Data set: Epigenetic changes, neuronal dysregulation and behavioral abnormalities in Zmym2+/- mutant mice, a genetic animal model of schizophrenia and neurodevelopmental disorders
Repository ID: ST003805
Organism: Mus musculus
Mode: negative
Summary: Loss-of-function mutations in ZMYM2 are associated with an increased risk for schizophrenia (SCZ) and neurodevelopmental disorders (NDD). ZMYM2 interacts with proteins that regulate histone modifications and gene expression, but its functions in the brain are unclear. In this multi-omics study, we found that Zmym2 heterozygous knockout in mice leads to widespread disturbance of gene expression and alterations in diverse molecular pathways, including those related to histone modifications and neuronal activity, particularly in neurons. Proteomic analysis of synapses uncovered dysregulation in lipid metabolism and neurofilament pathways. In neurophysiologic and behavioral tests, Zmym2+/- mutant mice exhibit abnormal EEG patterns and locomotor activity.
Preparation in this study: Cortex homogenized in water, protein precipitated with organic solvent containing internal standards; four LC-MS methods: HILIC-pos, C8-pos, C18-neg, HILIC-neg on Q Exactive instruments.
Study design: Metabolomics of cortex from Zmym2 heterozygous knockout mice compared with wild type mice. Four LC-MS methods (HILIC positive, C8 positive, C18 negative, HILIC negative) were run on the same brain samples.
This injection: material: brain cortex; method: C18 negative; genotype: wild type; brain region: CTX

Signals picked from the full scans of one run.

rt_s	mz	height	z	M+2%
56	197.979	6.6e5	-	-
56	801.816	6.5e5	-	-
56	111.020	5.8e5	-	-
56	624.799	5.1e5	-	-
56	435.829	4.8e5	-	-
56	484.985	4.6e5	-	-
56	308.977	4.2e5	-	-
56	349.840	3.9e5	-	-
56	412.881	2.8e6	-	-
56	526.823	1.1e6	-	-
56	333.049	8.6e5	-	-
56	510.858	7.9e5	-	-
56	80.965	6.7e5	-	-
56	706.976	6.0e5	-	-
56	252.966	5.8e5	-	-
56	286.971	5.3e5	-	-
56	582.880	4.1e5	-	-
56	222.991	4.0e5	-	-
56	208.976	2.7e6	-	-
56	136.891	2.7e6	-	-
56	222.955	2.0e6	-	-
56	166.965	1.2e6	-	-
56	250.950	1.1e6	-	-
56	337.853	5.8e5	-	-
56	164.986	4.9e5	-	-
56	590.898	4.1e5	-	-
57	178.965	1.3e6	-	-
57	132.900	3.7e5	-	-
57	132.946	2.2e6	-	-
57	198.917	1.7e6	-	-
57	240.965	1.0e6	-	-
57	348.970	9.1e5	-	-
57	79.957	5.2e5	-	-
57	106.981	4.3e5	-	-
57	420.991	3.4e5	-	-
57	150.970	2.7e6	-	-
57	288.949	2.2e6	-	-
57	135.894	9.3e5	-	-
57	330.870	6.4e5	-	-
57	198.971	6.2e5	-	-
57	250.859	5.7e5	-	-
57	316.980	4.8e5	-	-
57	268.870	3.3e5	-	-
57	236.970	2.4e6	-	-
57	206.869	5.6e5	-	-
57	137.892	3.3e5	-	-
58	154.928	1.6e6	-	-
58	226.996	6.3e5	-	-
58	146.867	5.1e5	-	-
58	152.986	1.8e6	-	-
58	336.887	5.4e5	-	-
58	366.020	1.3e6	1	-
58	92.928	1.1e6	-	-
58	127.870	7.2e5	-	-
58	456.052	7.2e5	-	-
58	94.925	7.2e5	-	-
58	166.975	6.4e5	-	-
58	156.925	6.3e5	-	-
58	309.964	6.0e5	-	-
58	186.970	5.8e5	-	-
58	407.941	5.6e5	-	-
58	144.869	5.3e5	-	-
58	221.834	5.2e5	-	-
58	505.917	4.8e5	-	-
58	259.807	3.3e5	-	-
58	125.873	1.0e6	-	-
58	80.916	7.8e5	-	-
58	458.947	6.9e5	-	-
58	247.964	6.9e5	-	-
58	78.918	6.5e5	-	-
58	315.981	6.3e5	-	-
58	186.865	5.8e5	-	-
58	413.959	5.6e5	-	-
58	604.068	5.3e5	-	-
58	426.041	3.9e5	-	-
58	160.842	3.9e5	-	-
58	253.981	3.5e5	-	-
59	231.999	1.3e6	-	-
59	391.976	1.0e6	1	-
59	341.038	7.6e5	-	-
59	233.996	4.8e5	-	-
59	588.073	3.9e5	-	-
59	279.038	1.9e6	1	31
59	582.988	3.4e5	-	-
59	199.805	2.6e6	-	-
59	243.062	1.2e6	1	-
59	360.970	1.1e6	-	-
59	485.012	9.3e5	-	-
59	298.905	5.5e5	-	-
59	380.061	5.2e5	-	-
59	216.919	5.2e5	-	-
59	402.941	5.0e5	-	-
59	154.975	4.4e5	-	-
59	162.839	3.9e5	-	-
59	300.902	3.6e5	-	-
59	156.030	3.0e6	1	-
59	368.999	1.7e6	1	-
59	491.029	9.4e5	-	-
59	336.878	5.7e5	-	-
59	334.882	5.6e5	-	-
59	387.045	5.1e5	-	-
59	535.035	3.8e5	-	-
59	122.894	3.6e5	-	-
59	439.884	3.5e5	-	-
60	303.049	2.2e6	1	36
60	166.018	2.2e6	-	-
60	562.082	1.6e6	1	-
60	273.966	1.6e6	-	-
60	282.084	1.5e6	1	-
60	310.978	9.7e5	-	-
60	341.907	9.0e5	-	-
60	279.907	8.0e5	-	-
60	393.052	7.2e5	-	-
60	568.099	7.0e5	-	-
60	406.947	4.9e5	-	-
60	405.028	4.9e5	-	-
60	272.008	4.7e5	-	-
60	201.802	4.1e5	-	-
60	193.815	3.3e5	-	-
60	418.978	1.6e6	1	-
60	633.129	1.4e6	1	-
60	238.891	1.2e6	-	-
60	112.040	1.2e6	-	-
60	286.017	7.8e5	-	-
60	442.121	7.7e5	-	-
60	404.944	7.0e5	-	-
60	316.947	6.8e5	-	-
60	310.968	6.2e5	-	-
60	464.102	5.5e5	-	-
60	401.999	5.4e5	-	-
60	365.040	4.7e5	-	-
60	579.061	4.4e5	-	-
60	196.022	8.5e5	-	-
60	289.067	7.6e5	-	-
60	535.153	6.3e5	-	-
60	346.055	6.1e5	-	-
60	268.070	6.0e5	-	-
60	271.057	5.7e5	-	-
60	435.957	4.1e5	-	-
60	130.998	3.9e5	-	-
60	512.011	3.6e5	-	-
60	387.033	3.6e5	1	-
60	422.955	3.6e5	-	-
61	401.050	2.3e6	-	-
61	423.031	4.3e5	-	-
61	713.059	4.0e5	-	-
61	145.014	1.5e6	-	-
61	500.112	1.3e6	1	-
61	548.020	8.8e5	-	-
61	517.091	6.5e5	-	-
61	516.077	5.9e5	-	-
61	178.018	5.4e5	-	-
61	473.080	5.0e5	-	-
61	563.112	4.5e5	-	-
61	391.951	3.8e5	-	-
61	401.060	2.1e6	1	-
61	396.115	1.1e6	1	-
61	226.012	6.4e5	-	-
61	357.104	6.1e5	-	-
61	187.001	5.2e5	-	-
61	226.035	4.3e5	-	-
61	522.094	4.1e5	-	-
61	333.962	4.0e5	-	-
61	409.979	3.6e5	-	-
61	242.991	3.5e5	-	-
61	423.043	1.4e6	1	-
61	240.050	1.3e6	-	-
61	146.046	1.2e6	-	-
61	476.092	1.2e6	1	-
61	607.172	1.1e6	1	-
61	342.043	1.1e6	-	-
61	629.154	8.1e5	1	-
61	247.993	7.9e5	-	-
61	189.040	4.4e5	-	-
61	144.066	4.3e5	-	-
61	320.960	3.8e5	-	-
61	110.025	3.5e5	-	-
62	205.035	2.8e6	1	-
62	382.100	2.5e6	1	-
62	117.019	1.9e6	-	-
62	130.087	1.8e6	-	-
62	71.013	1.4e6	-	-
62	286.055	1.2e6	-	-
62	187.041	1.1e6	-	-
62	432.125	7.6e5	-	-
62	610.111	7.6e5	1	-
62	231.967	5.7e5	-	-
62	283.068	5.7e5	-	-
62	132.868	5.1e5	-	-
62	241.082	4.3e5	-	-
62	582.189	4.2e5	-	-
62	279.059	3.9e5	-	-
62	185.993	3.7e5	-	-
62	379.086	3.7e5	-	-
62	439.006	3.6e5	-	-
62	403.007	3.5e5	-	-
62	134.865	3.4e5	-	-
62	662.156	2.1e6	1	10
62	365.135	1.1e6	1	-
62	221.030	5.5e5	-	-
62	420.144	4.6e5	-	-
62	146.082	3.4e5	-	-
62	415.060	3.3e5	-	-
62	161.045	2.5e6	1	-
62	202.072	7.9e5	-	-
62	241.012	7.6e5	-	-
62	316.080	6.8e5	-	-
62	142.998	4.4e5	-	-
62	254.079	4.2e5	-	-
62	201.038	2.4e6	1	-
62	231.931	9.8e5	-	-
62	307.034	8.6e5	-	-
62	175.024	7.3e5	-	-
62	145.050	5.7e5	-	-
62	131.035	4.3e5	-	-
62	227.017	3.8e5	-	-
63	203.082	1.7e6	1	-
63	103.040	1.1e6	-	-
63	146.983	9.8e5	-	-
63	226.986	5.2e5	-	-
63	148.980	3.6e5	-	-
63	208.983	8.2e5	-	-
63	336.120	5.3e5	1	-
63	154.928	4.0e5	-	-
64	157.011	5.7e5	-	-
64	140.986	8.0e5	-	-
64	218.982	4.7e5	-	-
64	259.004	4.5e5	-	-
65	198.991	3.5e5	-	-
65	259.129	5.6e5	1	-
69	604.068	8.0e5	1	-
69	88.988	9.9e5	-	-
69	588.074	5.2e5	1	7
69	164.957	5.1e5	-	-
71	357.088	3.1e6	1	3
71	122.976	7.0e5	-	-
71	293.114	3.8e5	1	-
72	628.055	1.2e6	1	5
72	566.050	5.5e5	-	-
72	122.976	7.2e5	-	-
72	302.533	9.3e5	-	-
72	156.012	6.7e5	-	-
72	608.078	5.9e5	1	-
72	535.036	3.7e5	1	-
74	368.999	9.5e5	1	-
74	399.009	6.0e5	-	-
74	340.992	3.3e5	-	-
75	181.050	1.9e6	1	-
75	78.959	2.8e6	-	-
75	360.970	1.6e6	-	-
75	88.988	1.0e6	-	-
75	140.986	7.8e5	-	-
75	122.976	7.1e5	-	-
78	78.959	2.3e6	-	-
78	391.900	3.6e5	-	-
79	140.986	7.3e5	-	-
79	784.149	3.5e5	-	-
81	140.986	7.2e5	-	-
81	122.976	6.7e5	-	-
81	129.976	3.3e5	-	-
82	162.893	4.4e5	-	-
82	88.988	1.0e6	-	-
83	88.988	9.7e5	-	-
83	103.920	5.4e5	-	-
83	140.986	7.7e5	-	-
83	146.962	3.7e5	-	-
84	122.976	7.3e5	-	-
84	87.925	5.3e5	-	-
84	117.056	1.7e6	1	-
84	98.956	6.0e5	-	-
85	190.054	5.2e5	1	5
85	375.130	3.6e5	1	-
86	112.986	8.8e5	1	-
88	96.969	3.0e6	-	-
88	163.986	1.2e6	2	-
89	98.956	6.4e5	-	-
90	96.968	2.5e6	-	-
91	98.956	5.9e5	-	-
93	122.976	6.6e5	-	-
93	455.097	4.9e5	1	6
93	140.986	7.4e5	-	-
93	87.925	5.8e5	-	-
94	103.920	5.9e5	-	-
94	78.959	1.3e6	-	-
95	160.040	9.9e5	-	-
96	78.959	1.3e6	-	-
96	88.988	9.9e5	-	-
96	112.986	9.0e5	-	-
96	140.986	7.6e5	-	-
96	98.956	7.1e5	-	-
96	96.968	2.1e6	-	-
99	98.956	6.7e5	-	-
100	103.920	5.4e5	-	-
101	140.986	7.2e5	-	-
102	78.959	1.1e6	-	-
103	98.956	7.4e5	-	-
103	103.920	5.6e5	-	-
103	88.988	9.6e5	-	-
105	103.920	5.6e5	-	-
105	122.976	6.4e5	-	-
106	98.956	7.2e5	-	-
106	103.920	5.8e5	-	-
108	103.920	5.4e5	-	-
109	146.962	3.5e5	-	-
110	140.986	6.7e5	-	-
111	88.988	9.7e5	-	-
111	78.959	9.6e5	-	-
111	112.986	9.4e5	-	-
111	98.956	7.1e5	-	-
113	140.986	6.5e5	-	-
113	78.959	8.6e5	-	-
113	122.976	6.3e5	-	-
113	146.962	3.5e5	-	-
114	96.968	7.9e5	-	-
115	103.920	6.2e5	-	-
115	87.925	5.9e5	-	-
115	146.962	3.6e5	-	-
117	96.968	9.3e5	-	-
119	96.969	9.0e5	-	-
119	146.962	3.5e5	-	-
120	78.959	8.1e5	-	-
122	96.968	5.8e5	-	-
122	146.962	3.6e5	-	-
122	98.956	7.4e5	-	-
122	122.976	6.7e5	-	-
126	129.976	4.0e5	-	-
127	98.956	7.0e5	-	-
127	146.962	3.7e5	-	-
129	112.986	9.7e5	-	-
129	103.920	7.0e5	-	-
129	122.976	6.5e5	-	-
129	146.962	3.4e5	-	-
130	78.959	6.7e5	-	-
130	96.968	4.6e5	-	-
134	140.986	7.3e5	-	-
134	146.962	3.7e5	-	-
135	78.959	6.7e5	-	-
136	122.976	6.9e5	-	-
138	98.956	7.7e5	-	-
138	87.925	6.6e5	-	-
138	146.962	3.7e5	-	-
140	98.956	6.8e5	-	-
140	103.920	6.3e5	-	-
142	98.956	8.0e5	-	-
142	78.959	6.1e5	-	-
145	140.986	6.9e5	-	-
145	98.956	7.6e5	-	-
146	88.988	8.8e5	-	-
146	78.959	6.0e5	-	-
149	122.976	6.8e5	-	-
149	103.920	6.8e5	-	-
149	96.968	3.5e5	-	-
151	98.956	7.8e5	-	-
153	98.956	7.3e5	-	-
153	146.962	3.4e5	-	-
154	146.962	3.5e5	-	-
155	98.956	7.6e5	-	-
156	146.962	3.6e5	-	-
158	87.925	7.4e5	-	-
158	112.986	1.0e6	-	-
158	98.956	8.7e5	-	-
158	103.920	7.3e5	-	-
158	122.976	6.9e5	-	-
158	78.959	5.9e5	-	-
158	88.988	8.7e5	-	-
158	146.962	3.9e5	-	-
159	87.925	6.6e5	-	-
160	122.976	6.5e5	-	-
161	98.956	7.4e5	-	-
162	122.976	6.2e5	-	-
163	146.962	3.8e5	-	-
163	88.988	9.0e5	-	-
164	103.920	7.1e5	-	-
164	122.976	6.9e5	-	-
164	138.970	3.6e5	-	-
165	98.956	8.0e5	-	-
165	78.959	5.5e5	-	-
166	88.988	8.7e5	-	-
166	98.956	8.5e5	-	-
166	140.986	7.4e5	-	-
166	87.925	7.0e5	-	-
166	146.962	3.5e5	-	-
168	87.925	6.4e5	-	-
168	98.956	7.7e5	-	-
168	140.986	7.5e5	-	-
168	103.920	7.4e5	-	-
171	122.976	6.9e5	-	-
171	146.962	3.4e5	-	-
174	146.962	3.5e5	-	-
174	112.986	9.5e5	-	-
174	88.988	9.0e5	-	-
174	87.925	6.5e5	-	-
175	98.956	8.4e5	-	-
175	122.976	6.5e5	-	-
176	112.985	8.4e5	-	-
180	87.925	6.9e5	-	-
182	112.986	1.0e6	-	-
182	140.986	7.4e5	-	-
183	112.985	1.0e6	1	-
183	146.962	3.4e5	-	-
